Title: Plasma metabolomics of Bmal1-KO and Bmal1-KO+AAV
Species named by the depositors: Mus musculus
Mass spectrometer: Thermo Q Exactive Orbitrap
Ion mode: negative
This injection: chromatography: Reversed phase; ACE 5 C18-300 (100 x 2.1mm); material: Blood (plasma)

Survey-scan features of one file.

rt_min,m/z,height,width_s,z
0.75,244.787,2.9e5,5,-
0.75,662.524,2.7e5,2,-
0.75,490.598,2.3e5,2,-
0.75,492.685,2.2e5,2,-
0.75,430.688,2.2e5,2,-
0.75,250.821,2.0e5,2,-
0.75,252.819,1.9e5,2,-
0.75,708.458,1.8e5,2,-
0.75,434.726,1.8e5,2,-
0.75,314.772,1.7e5,2,-
0.75,608.600,1.7e5,2,-
0.75,424.743,1.6e5,2,-
0.75,540.615,1.3e5,2,-
0.75,368.735,5.4e5,2,-
0.75,120.928,4.0e5,3,-
0.75,161.994,2.9e5,2,-
0.75,320.806,2.3e5,3,-
0.75,378.765,2.2e5,2,-
0.75,588.544,2.2e5,3,-
0.75,176.889,2.2e5,3,-
0.75,142.012,1.7e5,1,-
0.75,664.515,1.7e5,2,-
0.75,380.762,1.3e5,2,-
0.76,676.501,3.0e5,3,-
0.76,318.809,2.4e5,2,-
0.76,736.455,2.1e5,2,-
0.76,498.676,2.0e5,2,-
0.76,548.602,1.5e5,2,-
0.76,376.767,1.5e5,2,-
0.76,550.644,1.4e5,2,-
0.76,668.558,1.3e5,2,-
0.76,856.457,1.0e5,2,-
0.76,213.049,3.7e5,1,-
0.76,424.697,2.3e5,2,-
0.76,88.040,7.0e5,1,-
0.76,85.029,6.2e5,1,-
0.76,125.024,4.5e5,1,-
0.76,186.038,3.1e5,1,-
0.76,552.550,1.8e5,3,-
0.76,494.592,1.5e5,3,-
0.77,131.046,3.9e5,2,-
0.77,334.125,3.7e5,1,-
0.77,550.554,2.9e5,2,-
0.77,492.595,2.9e5,2,-
0.77,173.104,2.6e5,2,-
0.77,728.423,1.8e5,2,-
0.77,884.325,1.7e5,3,-
0.77,155.059,1.7e5,1,-
0.77,671.491,1.7e5,2,-
0.77,750.438,1.4e5,2,-
0.77,584.551,1.4e5,2,-
0.77,474.624,7.6e5,3,-
0.77,522.599,7.1e5,1,-
0.77,464.641,6.7e5,1,-
0.77,536.577,6.6e5,3,-
0.77,634.521,5.9e5,3,-
0.77,824.368,5.5e5,3,-
0.77,532.582,5.5e5,3,-
0.77,694.478,5.4e5,1,-
0.77,514.611,5.2e5,2,-
0.77,844.340,4.9e5,3,-
0.77,572.569,4.8e5,3,-
0.77,830.364,4.8e5,3,-
0.77,696.475,4.7e5,1,-
0.77,420.660,4.4e5,4,-
0.77,842.339,4.3e5,3,-
0.77,652.493,3.9e5,3,-
0.77,362.701,3.8e5,3,-
0.77,712.449,3.8e5,1,-
0.77,538.573,3.7e5,1,-
0.77,472.627,3.7e5,3,-
0.77,618.550,3.4e5,1,-
0.77,792.423,3.2e5,3,-
0.77,840.346,2.9e5,2,-
0.77,498.637,2.8e5,4,-
0.77,480.615,2.8e5,3,-
0.77,846.340,2.7e5,3,-
0.77,645.505,2.5e5,1,-
0.77,524.597,2.5e5,1,-
0.77,607.541,2.3e5,1,-
0.77,726.427,2.2e5,2,-
0.77,432.639,2.2e5,2,-
0.77,848.340,2.1e5,1,-
0.77,724.430,2.1e5,1,-
0.77,754.433,2.1e5,1,-
0.77,706.458,2.0e5,1,-
0.77,126.011,2.0e5,2,-
0.77,752.434,1.9e5,1,-
0.77,269.979,1.8e5,1,-
0.77,530.586,1.8e5,2,-
0.77,615.526,1.7e5,1,-
0.77,714.446,1.7e5,1,-
0.77,605.646,1.6e5,1,-
0.77,398.694,7.8e5,2,-
0.77,416.665,7.4e5,3,-
0.77,828.366,7.3e5,3,-
0.77,558.593,6.7e5,4,-
0.77,636.519,6.6e5,1,-
0.77,478.618,6.5e5,3,-
0.77,440.679,6.4e5,1,-
0.77,812.392,5.9e5,4,-
0.77,564.584,5.7e5,4,-
0.77,808.396,5.7e5,3,-
0.77,692.480,5.2e5,1,-
0.77,638.518,4.8e5,1,-
0.77,506.626,4.4e5,1,-
0.77,162.838,4.3e5,1,-
0.77,710.452,4.1e5,1,-
0.77,708.454,3.9e5,1,-
0.77,814.389,3.8e5,3,-
0.77,632.526,3.7e5,1,-
0.77,650.495,3.6e5,3,-
0.77,390.709,3.4e5,2,-
0.77,176.009,3.1e5,1,-
0.77,768.410,3.1e5,1,-
0.77,822.374,3.1e5,1,-
0.77,348.724,3.0e5,3,-
0.77,796.417,2.9e5,4,-
0.77,654.491,2.9e5,1,-
0.77,816.387,2.6e5,3,-
0.77,140.872,2.4e5,1,-
0.77,566.580,2.4e5,1,-
0.77,642.507,2.3e5,1,-
0.77,643.508,2.3e5,1,-
0.77,640.514,2.3e5,1,-
0.77,609.640,2.2e5,1,-
0.77,640.710,2.2e5,1,-
0.77,589.672,2.1e5,1,-
0.77,698.473,2.0e5,1,-
0.77,434.637,1.8e5,3,-
0.77,535.707,1.7e5,1,-
0.77,125.007,1.7e5,2,-
0.77,122.976,1.1e5,1,-
0.77,638.713,1.0e5,1,-
0.78,358.707,7.7e5,3,-
0.78,360.704,7.0e5,4,-
0.78,418.662,6.8e5,3,-
0.78,138.875,6.8e5,3,-
0.78,160.842,6.3e5,1,-
0.78,456.653,6.2e5,2,-
0.78,274.988,4.7e5,1,-
0.78,406.683,4.0e5,1,-
0.78,471.759,3.2e5,1,-
0.78,806.400,3.1e5,1,-
0.78,414.669,2.9e5,3,-
0.78,531.714,2.4e5,1,-
0.78,195.811,2.3e5,1,-
0.78,508.623,2.0e5,1,-
0.78,667.598,1.2e5,1,-
0.78,371.815,6.6e5,2,-
0.78,417.794,6.4e5,1,-
0.78,448.667,5.5e5,2,-
0.78,489.729,5.2e5,1,-
0.78,272.991,5.1e5,1,-
0.78,473.756,4.8e5,2,-
0.78,136.877,4.7e5,5,-
0.78,413.800,4.2e5,2,-
0.78,429.774,3.9e5,1,-
0.78,475.753,3.7e5,1,-
0.78,356.710,3.6e5,4,-
0.78,330.949,3.2e5,3,-
0.78,419.792,2.9e5,2,-
0.78,533.710,2.9e5,1,-
0.78,547.689,2.6e5,1,-
0.78,549.685,2.6e5,1,-
0.78,607.644,1.3e5,2,-
0.78,128.035,1.3e5,4,-
0.78,431.770,6.9e5,1,-
0.78,436.851,6.0e5,2,-
0.78,348.920,5.7e5,3,-
0.78,375.809,5.6e5,1,-
0.78,313.857,5.4e5,2,-
0.78,315.853,5.1e5,2,-
0.78,332.750,4.5e5,2,-
0.78,433.768,4.3e5,1,-
0.78,132.030,4.3e5,2,-
0.78,257.895,4.1e5,1,-
0.78,491.726,4.1e5,2,-
0.78,301.877,4.1e5,2,-
0.78,438.848,3.9e5,2,-
0.78,380.890,3.4e5,2,-
0.78,290.962,3.1e5,3,-
0.78,492.813,3.0e5,1,-
0.78,392.871,2.9e5,2,-
0.78,79.956,2.6e5,3,-
0.78,487.732,2.5e5,1,-
0.78,317.851,2.5e5,1,-
0.78,209.081,2.3e5,1,-
0.78,447.745,1.4e5,1,-
0.78,146.060,1.2e5,2,-
0.79,359.836,7.7e5,2,-
0.79,255.898,5.2e5,2,-
0.79,494.811,5.1e5,1,-
0.79,378.893,5.0e5,2,-
0.79,271.004,4.7e5,1,-
0.79,127.051,4.7e5,2,-
0.79,376.895,4.6e5,2,-
0.79,496.807,4.1e5,2,-
0.79,216.694,3.8e5,1,-
0.79,332.946,3.7e5,1,-
